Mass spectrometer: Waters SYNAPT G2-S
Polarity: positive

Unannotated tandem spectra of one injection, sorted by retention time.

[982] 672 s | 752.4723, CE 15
133.088; 196
441.297; 363
656.408; 221
670.751; 184
724.473; 403
740.800; 227
741.259; 179
750.667; 211
752.464; 422
752.480; 999

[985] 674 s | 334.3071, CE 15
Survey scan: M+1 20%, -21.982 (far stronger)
79.054; 241
91.056; 315
100.079; 242
142.122; 283
156.140; 267
177.976; 175
183.998; 542
286.153; 309
297.695; 200
334.305; 999

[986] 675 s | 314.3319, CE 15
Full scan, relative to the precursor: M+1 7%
116.108; 23
117.111; 27
130.124; 27
314.332; 999

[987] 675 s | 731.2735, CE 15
596.153; 725
627.953; 790
636.388; 757
651.062; 838
653.394; 806
672.650; 822
697.237; 798
701.150; 999
719.440; 806
721.221; 878

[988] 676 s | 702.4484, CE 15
204.876; 374
450.679; 518
648.576; 393
680.655; 416
680.692; 365
688.423; 444
689.629; 411
690.437; 698
690.787; 347
691.823; 999

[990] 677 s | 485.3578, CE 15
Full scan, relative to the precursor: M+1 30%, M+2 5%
107.929; 17
115.917; 13
126.862; 14
140.014; 26
161.159; 20
170.984; 21
207.982; 15
363.919; 19
392.229; 19
485.358; 999

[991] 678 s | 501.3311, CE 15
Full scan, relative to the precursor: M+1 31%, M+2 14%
119.833; 723
178.168; 574
198.903; 765
315.392; 680
325.179; 999
336.325; 638
339.913; 659
431.153; 510
435.822; 786
441.070; 510

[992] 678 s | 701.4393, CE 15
468.785; 526
509.326; 433
597.893; 331
608.699; 384
629.889; 544
643.975; 336
653.657; 384
675.204; 406
686.415; 495
701.434; 999

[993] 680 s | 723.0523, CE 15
554.546; 865
596.633; 836
613.892; 430
664.099; 388
666.883; 430
682.441; 523
698.856; 447
702.049; 603
711.456; 802
723.055; 999

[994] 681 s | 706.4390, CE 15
457.314; 767
495.814; 557
504.779; 557
541.929; 492
567.687; 507
673.624; 999
676.937; 615
679.669; 485
683.723; 579
706.442; 824

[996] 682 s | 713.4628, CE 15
520.669; 941
662.004; 687
665.950; 612
671.850; 901
676.832; 699
681.948; 993
698.355; 572
701.770; 999
701.945; 710
702.269; 878

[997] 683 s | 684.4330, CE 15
241.136; 391
380.228; 422
458.271; 515
521.721; 397
534.314; 496
566.557; 999
648.965; 478
674.913; 577
682.024; 534
682.827; 769
